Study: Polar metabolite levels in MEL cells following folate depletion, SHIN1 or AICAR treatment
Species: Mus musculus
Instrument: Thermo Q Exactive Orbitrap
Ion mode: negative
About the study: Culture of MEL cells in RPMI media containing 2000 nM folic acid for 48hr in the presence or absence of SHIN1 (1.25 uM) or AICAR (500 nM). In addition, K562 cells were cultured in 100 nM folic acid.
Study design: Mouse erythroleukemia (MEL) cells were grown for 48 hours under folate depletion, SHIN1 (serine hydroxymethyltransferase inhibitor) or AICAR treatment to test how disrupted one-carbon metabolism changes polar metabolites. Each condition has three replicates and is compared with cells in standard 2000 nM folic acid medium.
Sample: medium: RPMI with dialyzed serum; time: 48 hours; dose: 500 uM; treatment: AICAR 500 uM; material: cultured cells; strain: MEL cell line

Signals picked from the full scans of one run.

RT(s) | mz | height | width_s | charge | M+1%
11 | 85.999 | 1.6e5 | 23 | - | -
15 | 116.959 | 1.4e5 | 6 | - | -
17 | 94.993 | 7.4e4 | 12 | - | -
23 | 96.977 | 1.6e5 | 8 | - | -
26 | 105.019 | 2.4e5 | 23 | - | -
34 | 116.959 | 1.4e5 | 21 | - | -
38 | 76.970 | 3.1e5 | 21 | - | -
38 | 96.977 | 1.8e5 | 23 | - | -
52 | 96.977 | 1.7e5 | 24 | - | -
56 | 105.019 | 2.5e5 | 15 | - | -
67 | 76.970 | 3.3e5 | 11 | - | -
71 | 95.980 | 2.6e5 | 71 | - | -
74 | 96.977 | 1.8e5 | 8 | - | -
83 | 96.977 | 1.6e5 | 6 | - | -
94 | 116.959 | 1.5e5 | 135 | - | -
94 | 85.999 | 1.1e5 | 13 | - | -
94 | 170.997 | 9.4e4 | 62 | - | -
95 | 116.928 | 4.4e5 | 16 | - | -
95 | 188.939 | 4.2e5 | 7 | - | -
95 | 162.960 | 3.2e5 | 4 | - | -
95 | 135.971 | 2.9e5 | 59 | - | -
95 | 239.140 | 1.8e5 | 104 | - | -
95 | 248.973 | 9.6e4 | 6 | - | -
98 | 773.537 | 6.3e5 | 13 | 1 | 55
98 | 793.505 | 4.3e5 | 10 | 1 | 49
98 | 843.522 | 3.6e5 | 10 | 1 | 47
98 | 817.505 | 3.1e5 | 10 | 1 | 44
98 | 791.490 | 3.1e5 | 10 | 1 | 39
98 | 845.536 | 1.9e5 | 10 | 1 | 45
98 | 580.363 | 1.6e5 | 9 | 2 | 59
98 | 769.505 | 1.5e5 | 10 | 1 | 45
98 | 797.537 | 1.5e5 | 12 | 1 | 66
98 | 579.356 | 1.1e5 | 10 | 2 | 71
98 | 566.348 | 1.0e5 | 7 | 2 | 63
98 | 96.170 | 8.5e4 | 9 | - | -
98 | 841.506 | 8.3e4 | 10 | 1 | 55
98 | 805.505 | 8.2e4 | 9 | - | -
98 | 91.061 | 7.9e4 | 9 | - | -
98 | 592.363 | 7.9e4 | 10 | 2 | 72
98 | 847.550 | 7.7e4 | 12 | 1 | 52
98 | 96.168 | 7.3e4 | 10 | - | -
100 | 834.530 | 6.7e5 | 13 | 1 | 68
100 | 808.516 | 6.6e5 | 12 | 1 | 45
100 | 909.552 | 5.5e5 | 14 | 1 | 58
100 | 760.518 | 4.7e5 | 22 | 1 | 35
100 | 911.567 | 4.6e5 | 17 | 1 | 50
100 | 782.501 | 4.5e5 | 14 | 1 | 47
100 | 832.515 | 4.0e5 | 12 | 1 | 72
100 | 806.501 | 4.0e5 | 13 | 1 | 51
100 | 745.504 | 3.7e5 | 13 | - | -
100 | 810.533 | 3.6e5 | 17 | 1 | 46
100 | 857.522 | 3.4e5 | 14 | 1 | 48
100 | 465.304 | 2.4e5 | 10 | 1 | 32
100 | 881.522 | 2.1e5 | 14 | 1 | 68
100 | 771.521 | 2.0e5 | 12 | 1 | 71
100 | 463.264 | 2.0e5 | 10 | 2 | 52
100 | 812.548 | 1.5e5 | 20 | 1 | 43
100 | 907.536 | 1.5e5 | 13 | 1 | 65
100 | 416.760 | 1.4e5 | 12 | 2 | 71
100 | 721.504 | 1.3e5 | 17 | - | -
100 | 415.753 | 1.2e5 | 7 | 2 | 50
100 | 593.371 | 1.2e5 | 9 | 2 | 64
100 | 449.248 | 1.2e5 | 13 | 2 | 67
100 | 403.753 | 1.2e5 | 13 | 2 | 54
100 | 719.490 | 1.1e5 | 13 | - | -
100 | 780.486 | 1.1e5 | 9 | 1 | 32
100 | 855.507 | 9.8e4 | 13 | 1 | 67
100 | 404.761 | 9.8e4 | 12 | 2 | 71
100 | 390.745 | 8.4e4 | 13 | - | -
100 | 392.761 | 7.7e4 | 12 | 2 | 61
101 | 945.358 | 4.7e5 | 9 | 1 | 58
101 | 861.553 | 3.8e5 | 22 | - | -
101 | 746.513 | 3.1e5 | 19 | - | -
101 | 784.516 | 2.9e5 | 16 | 1 | 42
101 | 859.537 | 2.9e5 | 19 | 1 | 56
101 | 732.484 | 2.8e5 | 16 | 1 | 39
101 | 786.533 | 2.4e5 | 20 | 1 | 45
101 | 758.501 | 2.4e5 | 17 | 1 | 39
101 | 462.256 | 2.3e5 | 12 | 2 | 54
101 | 697.294 | 1.6e5 | 9 | 1 | 31
101 | 473.282 | 1.5e5 | 10 | 1 | 25
101 | 737.499 | 1.3e5 | 19 | - | -
101 | 684.265 | 1.0e5 | 12 | 1 | 34
101 | 393.373 | 1.0e5 | 14 | 1 | 37
101 | 800.991 | 9.9e4 | 10 | - | -
101 | 871.538 | 9.5e4 | 14 | - | -
101 | 417.768 | 9.1e4 | 16 | 2 | 58
101 | 461.248 | 8.9e4 | 13 | 2 | 61
101 | 448.241 | 8.1e4 | 13 | - | -
101 | 337.311 | 7.9e4 | 13 | - | -
101 | 98.398 | 7.0e4 | 17 | - | -
103 | 365.342 | 7.5e5 | 14 | 1 | 27
103 | 337.205 | 1.5e5 | 13 | - | -
103 | 713.011 | 1.1e5 | 9 | - | -
103 | 712.296 | 1.1e5 | 11 | - | -
104 | 339.199 | 6.6e5 | 13 | 1 | 22
104 | 367.358 | 4.8e5 | 16 | 1 | 30
104 | 339.327 | 2.7e5 | 14 | 1 | 24
104 | 313.078 | 2.3e5 | 17 | - | -
104 | 421.226 | 1.6e5 | 13 | - | -
104 | 381.231 | 1.2e5 | 11 | - | -
104 | 379.753 | 1.1e5 | 16 | 2 | 68
104 | 273.127 | 8.8e4 | 17 | 2 | 42
104 | 353.342 | 8.4e4 | 14 | - | -
104 | 363.326 | 6.9e4 | 11 | - | -
106 | 764.526 | 8.1e5 | 20 | 1 | 46
106 | 309.174 | 7.2e5 | 11 | 1 | 16
106 | 738.511 | 6.1e5 | 20 | 1 | 42
106 | 353.200 | 4.7e5 | 13 | 1 | 15
106 | 736.495 | 3.3e5 | 16 | - | -
106 | 842.559 | 3.3e5 | 19 | - | -
106 | 397.226 | 2.6e5 | 13 | 1 | 19
106 | 866.558 | 2.3e5 | 17 | 1 | 46
106 | 720.499 | 2.2e5 | 20 | - | -
106 | 892.573 | 2.2e5 | 16 | 1 | 59
106 | 862.557 | 2.1e5 | 22 | - | -
106 | 840.543 | 1.8e5 | 17 | 1 | 56
106 | 336.327 | 1.7e5 | 16 | 1 | 24
106 | 894.588 | 1.4e5 | 19 | 1 | 59
106 | 441.252 | 1.4e5 | 13 | - | -
106 | 534.488 | 1.2e5 | 14 | 1 | 39
106 | 871.593 | 9.0e4 | 19 | 1 | 76
106 | 329.191 | 7.6e4 | 13 | - | -
106 | 485.278 | 7.5e4 | 11 | - | -
106 | 329.248 | 7.4e4 | 14 | - | -
107 | 888.572 | 4.0e5 | 22 | 1 | 40
107 | 435.957 | 4.0e5 | 10 | - | -
107 | 269.248 | 1.9e5 | 10 | - | -
107 | 804.543 | 1.2e5 | 16 | 1 | 49
107 | 291.199 | 1.1e5 | 10 | - | -
107 | 327.232 | 1.1e5 | 14 | - | -
107 | 309.279 | 1.1e5 | 14 | - | -
107 | 79.957 | 1.0e5 | 7 | - | -
107 | 243.123 | 7.8e4 | 14 | - | -
107 | 828.578 | 7.6e4 | 29 | 1 | 71
107 | 712.493 | 7.4e4 | 16 | - | -
107 | 830.594 | 7.3e4 | 30 | - | -
107 | 854.595 | 6.9e4 | 22 | - | -
108 | 536.504 | 6.0e5 | 16 | 1 | 40
108 | 297.153 | 4.3e5 | 11 | 1 | 16
108 | 790.526 | 4.3e5 | 16 | 1 | 46
108 | 722.515 | 4.1e5 | 29 | 1 | 45
108 | 868.574 | 3.5e5 | 17 | 1 | 52
108 | 647.619 | 2.4e5 | 32 | 1 | 26
108 | 816.542 | 2.3e5 | 17 | 1 | 44
108 | 750.548 | 1.9e5 | 39 | - | -
108 | 618.584 | 1.8e5 | 20 | 1 | 42
108 | 277.184 | 1.6e5 | 10 | - | -
108 | 804.578 | 1.6e5 | 35 | 1 | 56
108 | 832.573 | 1.5e5 | 26 | 1 | 48
108 | 564.536 | 1.2e5 | 13 | 1 | 32
108 | 671.466 | 1.0e5 | 22 | 1 | 52
108 | 74.737 | 7.9e4 | 7 | - | -
108 | 509.287 | 7.9e4 | 13 | - | -
108 | 689.477 | 7.7e4 | 13 | - | -
108 | 305.248 | 7.2e4 | 14 | - | -
110 | 280.952 | 6.6e5 | 9 | - | -
110 | 844.575 | 4.6e5 | 24 | 1 | 56
110 | 766.529 | 4.2e5 | 36 | - | -
110 | 369.980 | 4.1e5 | 9 | - | -
110 | 644.600 | 3.6e5 | 17 | 1 | 48
110 | 253.217 | 3.0e5 | 17 | 1 | 17
110 | 315.290 | 2.3e5 | 16 | 1 | 19
110 | 778.564 | 1.9e5 | 33 | 1 | 43
110 | 740.525 | 1.8e5 | 23 | 1 | 45
110 | 279.232 | 1.8e5 | 13 | - | -
110 | 870.588 | 1.7e5 | 17 | - | -
110 | 843.563 | 1.6e5 | 20 | - | -
110 | 724.530 | 1.5e5 | 39 | 1 | 51
110 | 303.232 | 1.4e5 | 20 | - | -
110 | 714.510 | 1.4e5 | 30 | - | -
110 | 632.600 | 1.2e5 | 24 | 1 | 49
110 | 388.155 | 1.2e5 | 14 | 1 | 28
110 | 436.244 | 1.2e5 | 13 | - | -
110 | 778.528 | 1.1e5 | 17 | 1 | 51
110 | 389.327 | 1.1e5 | 16 | - | -
110 | 341.305 | 1.0e5 | 13 | - | -
110 | 447.134 | 1.0e5 | 12 | - | -
110 | 688.495 | 1.0e5 | 24 | - | -
110 | 267.232 | 9.9e4 | 11 | - | -
110 | 698.515 | 9.6e4 | 36 | - | -
110 | 699.496 | 9.3e4 | 14 | 1 | 53
110 | 343.321 | 8.6e4 | 14 | - | -
110 | 645.451 | 8.3e4 | 30 | - | -
111 | 846.590 | 1.0e6 | 36 | 1 | 51
111 | 806.558 | 2.2e5 | 36 | 1 | 66
111 | 218.986 | 2.2e5 | 10 | - | -
111 | 482.175 | 2.1e5 | 10 | 1 | 25
111 | 196.984 | 2.0e5 | 12 | - | -
111 | 241.217 | 1.9e5 | 14 | 1 | 21
111 | 390.239 | 1.6e5 | 12 | - | -
111 | 863.567 | 1.5e5 | 32 | - | -
111 | 742.541 | 1.2e5 | 37 | 1 | 59
111 | 185.081 | 1.0e5 | 10 | - | -
111 | 776.558 | 9.8e4 | 29 | - | -
111 | 297.243 | 9.0e4 | 13 | - | -
111 | 343.170 | 7.5e4 | 14 | - | -
113 | 239.059 | 8.5e5 | 12 | - | -
113 | 205.159 | 6.6e5 | 14 | 1 | 16
113 | 227.201 | 5.5e5 | 14 | 1 | 20
